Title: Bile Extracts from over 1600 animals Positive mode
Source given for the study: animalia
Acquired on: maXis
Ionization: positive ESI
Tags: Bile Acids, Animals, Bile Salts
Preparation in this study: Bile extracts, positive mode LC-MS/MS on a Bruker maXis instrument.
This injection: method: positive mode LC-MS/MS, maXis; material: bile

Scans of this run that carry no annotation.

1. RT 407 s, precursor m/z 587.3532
394.991 5
357.158 5
312.234 5
311.260 29
311.197 7
310.202 18
309.202 56
304.126 6
302.131 15
301.141 100
301.076 8
298.251 5
266.198 5
264.250 5
211.148 5
196.052 5
173.088 5
164.924 14
164.892 5
135.001 5

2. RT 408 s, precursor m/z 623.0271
623.030 100
558.015 40
541.018 14
540.006 85
478.975 6
477.990 42
475.998 25
457.983 6
455.979 16
415.974 15
413.977 13
413.939 5
393.972 20
373.958 6
353.961 7
352.944 5
351.957 9
331.955 10
301.144 8
290.929 6
289.943 9
184.075 7

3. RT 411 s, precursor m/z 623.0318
623.033 83
621.454 7
620.441 34
619.441 19
558.019 34
541.008 12
540.007 100
477.988 40
475.991 24
457.990 8
455.987 25
415.966 14
413.976 14
411.980 6
393.973 31
373.968 7
351.962 9
331.952 15
301.134 7
290.930 7
289.942 7
165.090 15

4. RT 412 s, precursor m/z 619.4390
619.439 100
558.017 19
541.018 5
540.008 63
478.987 4
477.986 20
475.996 15
457.978 5
455.981 14
415.977 7
414.974 3
413.979 8
393.966 15
353.954 3
351.963 5
337.105 4
331.955 8
291.936 4
290.925 3
289.941 4
269.933 3
165.091 5

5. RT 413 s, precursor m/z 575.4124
575.410 100
449.250 2
393.344 2
392.298 1
391.324 3
368.340 1
338.140 1
319.266 2
301.139 17
301.067 2
297.240 2
296.246 1
283.960 1
207.997 2
184.955 1
149.020 3
147.121 2
127.078 1
104.108 2
98.985 1

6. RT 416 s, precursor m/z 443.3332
443.333 100
261.129 11
253.074 4
230.206 6
190.955 4
184.080 10
175.092 4
161.191 6
145.100 4
133.970 4
111.103 4

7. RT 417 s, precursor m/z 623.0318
623.034 83
558.019 33
541.017 11
540.007 100
478.986 7
477.993 41
475.995 25
457.985 8
455.982 25
415.974 19
413.983 14
393.970 25
373.967 9
353.956 6
351.961 9
349.968 6
333.954 7
331.953 15
301.135 9
291.942 6
289.941 8
204.977 6

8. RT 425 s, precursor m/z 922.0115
922.024 100
827.602 5
810.542 8
786.608 4
748.545 6
677.992 4
563.838 4
529.249 6
509.210 4
480.385 5
357.033 4
337.276 7
317.090 5
301.142 37
299.197 8
184.072 18
146.974 4
136.011 5
135.004 12
128.951 4

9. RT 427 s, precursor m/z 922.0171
922.024 100
840.656 5
789.936 5
592.291 6
531.247 14
510.293 7
509.285 19
509.251 12
447.325 6
395.228 5
301.143 7
244.939 5
184.079 18
184.046 7
142.943 7
134.998 15

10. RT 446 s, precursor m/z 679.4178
496.384 21
495.403 29
366.118 17
365.131 100
338.091 22
337.094 67
301.138 26
282.276 27
197.046 17
184.074 70
184.053 18

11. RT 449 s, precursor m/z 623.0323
623.032 94
558.018 38
541.009 12
540.008 100
477.989 36
475.993 16
457.985 10
455.987 21
415.975 17
413.980 16
395.961 7
393.971 25
391.977 9
353.952 6
351.957 13
331.955 15
329.949 7
311.951 8
289.946 10
287.948 13
269.945 7
125.995 7

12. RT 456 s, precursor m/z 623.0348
623.032 94
558.018 35
541.001 9
540.958 5
540.005 100
478.982 6
477.986 49
475.992 23
457.981 8
455.990 18
416.976 7
415.967 13
415.921 5
413.974 11
393.966 20
373.959 6
351.961 9
333.947 4
331.948 9
291.934 7
289.945 9
269.930 7

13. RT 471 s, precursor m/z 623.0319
623.036 96
558.020 32
541.004 15
540.006 100
478.961 5
477.988 49
475.992 33
475.936 6
457.986 9
455.989 23
415.965 14
413.975 16
395.974 7
393.972 21
373.965 8
351.961 12
331.953 19
309.952 5
291.937 6
289.948 10
264.261 5
248.929 5

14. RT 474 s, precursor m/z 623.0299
623.034 100
559.019 6
558.013 22
541.004 14
540.007 96
494.002 6
477.986 40
475.993 22
455.989 25
415.970 16
413.965 8
395.963 10
393.966 27
371.960 6
351.964 10
333.949 11
331.953 12
291.939 7
289.944 7
269.938 7
264.269 8
184.070 7

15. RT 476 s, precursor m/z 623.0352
623.032 80
559.007 7
558.013 28
541.015 14
540.001 100
477.994 42
476.002 18
455.989 21
416.965 6
415.979 15
413.975 20
395.968 6
393.969 25
353.950 6
351.959 7
331.950 13
329.952 8
290.929 6
289.947 5
287.945 6
269.940 5
264.267 9

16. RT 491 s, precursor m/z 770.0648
759.541 3
758.586 5
758.555 4
721.470 5
627.518 2
597.475 5
575.507 3
195.001 2
185.073 6
184.072 100
146.982 10

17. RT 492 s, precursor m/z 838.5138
835.689 4
781.554 4
780.550 17
779.614 4
778.618 9
777.562 5
776.597 9
721.485 7
655.575 4
654.620 6
654.584 5
654.536 4
653.604 7
653.542 7
652.596 13
598.487 4
597.481 5
575.506 3
421.236 5
185.075 6
184.073 100
146.981 26

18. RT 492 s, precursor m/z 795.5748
792.593 5
781.552 7
780.556 13
751.521 3
739.486 3
737.464 4
722.466 3
721.482 5
721.449 4
653.560 3
652.535 11
651.532 17
623.508 2
606.560 4
598.487 4
597.473 5
421.233 3
341.301 4
186.076 5
185.074 18
184.072 100
146.981 18

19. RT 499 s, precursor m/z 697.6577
695.327 5
421.232 27
421.170 5
421.113 4
365.118 6
362.311 5
361.326 26
360.322 100
360.247 5
359.146 12
321.130 4
312.294 5
300.284 4
262.249 9
258.193 4
184.073 81
184.038 11

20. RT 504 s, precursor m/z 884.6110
884.614 100
882.451 7
880.462 6
781.549 7
780.571 11
780.532 6
722.481 8
721.481 6
627.503 6
478.335 6
437.207 6
421.224 10
365.103 8
308.976 6
305.978 28
305.937 6
305.879 6
283.018 11
270.977 9
184.075 15
146.982 15
109.093 8

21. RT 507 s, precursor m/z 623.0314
623.032 100
559.008 11
558.015 24
540.997 17
540.006 96
478.995 7
477.987 40
475.994 33
455.986 28
421.226 6
415.976 11
415.934 7
413.973 20
393.977 29
371.964 7
353.952 8
351.958 16
349.951 7
333.956 14
331.956 14
289.940 12
246.914 7

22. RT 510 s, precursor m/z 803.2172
801.547 2
800.540 4
780.547 2
748.483 3
747.494 12
745.476 2
624.504 3
623.501 10
621.484 2
617.457 2
601.517 4
185.076 10
184.072 100
146.980 8

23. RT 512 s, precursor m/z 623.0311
623.035 99
621.403 7
558.016 34
541.002 13
540.007 100
477.988 51
475.995 33
475.955 13
455.976 20
415.960 19
413.970 28
411.976 7
395.961 9
393.971 31
371.974 8
353.947 11
351.961 19
331.947 9
311.954 9
289.943 14
269.944 9
125.992 12

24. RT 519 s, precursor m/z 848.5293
792.626 7
785.598 7
782.558 14
781.553 35
781.492 14
780.547 76
780.399 9
722.486 22
721.492 39
721.340 8
666.523 7
662.496 8
599.481 10
598.479 20
597.488 69
597.425 9
575.503 17
421.235 7
226.107 9
185.073 19
184.071 100
146.980 69

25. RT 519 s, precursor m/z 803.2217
803.229 4
800.560 2
748.491 2
747.496 9
623.505 5
185.077 5
184.073 100
146.983 6

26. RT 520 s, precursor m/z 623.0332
623.033 95
559.026 11
558.019 39
557.973 10
541.025 17
540.007 100
477.992 55
475.991 35
457.985 12
455.987 37
421.232 16
415.983 14
415.939 10
413.981 18
393.968 21
373.949 11
353.947 12
351.968 12
331.954 24
329.974 13
289.945 17
125.989 10

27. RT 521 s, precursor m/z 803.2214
803.225 6
747.498 6
623.502 5
185.077 5
184.073 100
146.981 5

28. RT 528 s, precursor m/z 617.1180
617.110 100
615.503 7
614.604 5
614.519 6
560.265 5
461.279 5
357.073 9
337.108 12
301.061 7
226.955 4
226.041 4
225.057 4
216.918 8
208.876 4
176.073 4
107.080 5

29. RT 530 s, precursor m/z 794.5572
737.493 6
726.560 12
725.554 19
667.491 12
666.485 23
654.548 9
653.562 12
651.544 4
650.531 4
611.443 4
543.498 8
542.494 18
447.299 4
389.250 5
233.179 6
186.081 10
185.077 12
184.072 100
175.130 6
164.010 8
146.982 23
117.092 5

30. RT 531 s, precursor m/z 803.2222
803.225 100
801.664 3
801.579 2
800.643 2
748.506 2
747.490 10
743.464 4
623.509 7
620.465 2
619.486 3
601.520 2
185.075 5
184.073 99
146.982 7

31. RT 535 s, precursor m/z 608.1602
606.538 5
606.478 3
605.425 7
605.362 4
544.458 4
538.415 3
469.334 6
438.197 5
421.233 8
385.299 3
337.020 3
336.906 4
312.312 3
312.282 4
311.292 11
284.261 13
283.261 100
283.191 7
270.955 4
255.228 9
200.953 18
121.103 4

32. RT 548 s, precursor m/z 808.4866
808.488 51
806.565 9
752.511 6
751.539 14
750.561 15
747.493 11
628.525 8
627.579 7
627.523 15
626.576 7
624.506 9
623.501 12
601.512 8
552.247 6
487.217 9
480.249 8
373.215 11
185.989 8
185.077 8
184.072 100
167.975 15
146.980 60

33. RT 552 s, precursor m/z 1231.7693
1231.769 100
1229.764 9
1213.742 8
1200.768 12
1199.782 33
1198.783 31
1198.727 16
1176.709 12
1175.701 16
1159.696 24
1158.705 53
1158.597 8
1157.697 60
1156.694 15
1119.640 11
1119.590 9
1118.662 14
1118.622 11
1011.631 9
994.614 10
954.563 10
937.559 8

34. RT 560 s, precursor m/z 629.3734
629.372 100
627.521 6
627.499 4
561.482 8
560.498 22
421.250 5
317.178 5
317.151 4
302.927 4
301.129 5
301.060 4
264.272 5
218.921 7
158.961 6

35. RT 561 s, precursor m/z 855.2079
855.206 100
853.675 2
798.511 3
797.512 8
797.440 3
793.471 2
788.520 4
674.530 4
673.505 9
667.505 2
652.535 3
651.548 2
421.257 2
359.030 2
357.064 4
356.069 3
355.069 4
239.096 2
226.958 2
223.067 3
184.074 4
146.976 7

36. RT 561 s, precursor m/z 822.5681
819.436 3
757.551 2
754.550 3
754.515 3
753.497 4
752.526 6
693.458 3
561.510 4
560.503 5
423.237 6
423.203 2
422.234 19
421.231 100
420.882 2
321.145 6
294.951 3
284.904 3
226.950 4
226.908 2
218.916 4
216.922 10
184.076 11

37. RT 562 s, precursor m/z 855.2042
855.207 100
853.579 3
798.523 3
797.525 9
797.453 3
789.545 3
789.500 3
788.498 4
674.528 9
674.458 4
673.501 15
560.473 4
361.025 3
356.056 3
355.075 4
299.062 3
260.957 3
232.902 5
226.947 5
184.073 9
164.925 3
146.983 13

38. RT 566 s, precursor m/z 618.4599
616.483 5
562.504 10
561.511 29
561.483 25
561.388 4
561.347 3
560.498 100
560.356 3
558.022 7
540.001 21
477.990 9
475.983 7
421.223 5
415.980 4
413.978 6
409.300 3
393.966 6
353.949 3
334.924 3
331.924 4
186.015 3
164.921 9

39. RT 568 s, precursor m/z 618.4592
615.538 4
562.497 11
561.497 44
561.412 4
560.498 100
558.007 11
540.005 19
477.989 11
476.002 9
475.954 4
455.979 4
421.232 7
365.137 4
351.939 4
337.102 6
334.972 4
311.948 6
245.939 4
217.116 6
164.919 12
142.940 9
105.065 4

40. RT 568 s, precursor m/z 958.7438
560.514 3
423.243 3
422.232 25
421.231 100
352.897 2
321.142 6
226.947 7
218.924 4
216.923 17
158.960 2
146.981 5

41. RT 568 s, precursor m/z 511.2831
508.575 7
508.548 7
342.280 7
287.182 6
256.268 11
233.077 8
142.939 100
95.093 6

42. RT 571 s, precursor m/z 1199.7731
1199.779 100
1197.776 6
1197.647 1
1197.549 1
788.429 1
731.377 1
638.309 1
313.104 1
299.067 1

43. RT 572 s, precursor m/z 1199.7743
1199.770 100
1197.766 5
667.472 1
167.059 1

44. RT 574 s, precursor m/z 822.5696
822.568 100
752.529 2
752.462 1
612.370 1
562.524 2
560.498 2
525.349 1
467.805 1
447.300 1
438.791 2
438.276 2
423.232 2
423.206 2
422.236 8
421.232 29
421.129 1
389.252 1
363.907 1
321.148 1
218.917 3
216.920 6
184.077 2

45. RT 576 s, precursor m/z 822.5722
822.569 100
753.526 2
752.535 2
752.486 1
583.407 1
563.511 1
562.519 3
562.475 1
560.492 1
525.871 1
467.305 2
438.279 2
423.237 1
422.236 7
421.234 24
421.163 2
409.276 1
226.955 1
218.927 2
216.921 5
184.070 1
146.983 1

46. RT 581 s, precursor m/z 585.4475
585.454 100
579.201 3
567.437 4
530.375 5
529.365 7
511.368 5
453.286 4
421.221 12
421.175 3
366.150 3
333.174 4
262.104 4
257.104 4
226.962 4
200.943 4
186.995 4
132.979 3

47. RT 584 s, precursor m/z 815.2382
813.653 10
813.495 9
812.604 12
812.497 12
737.499 8
671.495 8
447.292 16
421.230 74
421.161 11
389.251 14
336.929 12
294.939 9
270.973 11
226.953 21
207.990 9
200.951 8
186.128 20
185.072 14
184.072 100
175.130 10
164.007 13
157.123 9

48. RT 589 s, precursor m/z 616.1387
616.138 100
422.993 4
359.058 4
358.070 11
357.068 16
356.071 7
355.069 4
305.021 4
304.018 6
302.060 6
301.056 9
300.067 8
299.061 5
287.010 6
285.007 7
241.095 10
240.100 7
239.095 14
226.951 6
216.919 8
169.050 4
167.053 7

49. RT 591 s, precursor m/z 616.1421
616.142 100
421.985 12
421.223 15
359.068 11
358.077 18
358.047 15
357.066 39
356.074 13
355.076 11
302.053 20
300.063 9
299.045 9
289.006 10
287.010 16
286.018 14
285.002 10
242.093 9
241.093 24
239.096 31
218.925 14
216.916 15
167.058 20

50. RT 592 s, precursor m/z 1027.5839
686.435 4
685.437 6
367.138 3
366.139 20
365.134 100
226.951 17
158.965 4

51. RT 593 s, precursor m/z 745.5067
701.460 5
687.436 10
686.436 44
686.385 24
685.435 100
685.285 6
674.667 4
673.610 5
663.444 6
603.513 10
600.505 4
421.239 5
385.270 5
364.257 5
336.909 4
270.975 5
270.951 5
264.218 6
200.954 12
184.073 24
146.981 6
134.997 4

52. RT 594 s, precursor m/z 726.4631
687.440 10
686.437 44
685.434 100
588.528 4

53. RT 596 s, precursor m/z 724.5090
687.443 6
686.438 32
685.435 100
590.542 3
589.535 10
588.531 25

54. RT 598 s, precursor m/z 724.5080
687.436 5
686.440 35
685.434 100
590.545 7
589.533 27
588.529 66

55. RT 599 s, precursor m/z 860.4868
792.505 3
589.527 7
588.532 19
588.422 5
294.938 7
227.949 4
226.951 100
199.130 3
198.124 4
159.972 2
158.965 43
146.982 3

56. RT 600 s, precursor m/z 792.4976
792.497 16
789.531 6
725.559 5
667.486 4
648.508 4
647.483 6
611.504 4
590.542 6
589.531 13
588.527 37
542.484 5
260.958 4
227.956 5
226.951 59
198.977 5
185.991 5
184.076 27
167.979 7
164.011 6
158.965 100
146.981 5
120.964 11

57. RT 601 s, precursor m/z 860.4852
857.659 2
795.579 3
793.497 4
792.507 7
727.535 3
726.574 3
725.551 2
674.513 3
673.502 3
589.532 9
588.524 15
588.466 4
422.232 2
337.106 2
294.941 12
270.978 4
227.960 5
226.952 100
181.110 2
159.966 2
158.965 50
146.978 6

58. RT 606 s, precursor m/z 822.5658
820.607 4
819.513 5
753.471 6
752.489 8
685.440 6
679.465 3
423.241 7
422.234 32
421.231 100
421.136 7
420.882 5
354.888 5
352.896 5
351.222 4
321.136 8
301.135 4
226.951 12
218.916 5
216.921 7
158.965 5
146.986 4
135.002 6

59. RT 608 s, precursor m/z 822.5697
822.573 6
820.622 3
754.523 2
752.526 4
686.585 3
686.464 3
686.415 3
685.444 3
685.384 4
481.904 2
423.237 6
422.233 25
421.233 100
362.914 3
321.140 3
227.958 2
226.947 12
221.052 2
216.919 6
176.065 2
158.957 3
146.971 2

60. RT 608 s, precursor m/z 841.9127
841.917 5
840.171 75
839.982 3
839.636 5
839.559 4
839.176 100
838.519 5
784.493 6
784.450 4
780.554 4
779.545 4
430.931 7
430.903 10
422.240 3
421.230 6
362.926 8
294.918 4
270.969 3
226.952 22
216.924 4
158.969 5
135.006 4

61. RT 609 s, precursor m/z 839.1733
839.174 100
837.576 7
837.480 5
784.500 7
778.594 6
776.580 5
721.482 4
654.603 5
430.908 6
421.204 6
371.105 5
362.928 20
357.067 7
356.067 4
355.063 5
299.060 7
226.951 41
186.127 5
185.989 5
184.077 9
158.958 15
146.983 17

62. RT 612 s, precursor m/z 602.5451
602.543 100
600.568 8
599.534 6
582.443 6
272.974 6
270.976 12
226.956 9
220.932 6
200.928 6
195.886 6
189.051 8
135.002 18

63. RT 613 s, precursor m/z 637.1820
635.532 5
634.592 4
634.537 4
633.568 4
569.514 4
430.894 4
362.920 12
312.294 9
311.296 33
298.020 6
294.936 7
284.268 7
283.261 43
264.269 5
228.953 10
227.954 5
226.952 100
200.954 8
176.117 4
158.963 36
158.930 8
135.006 7
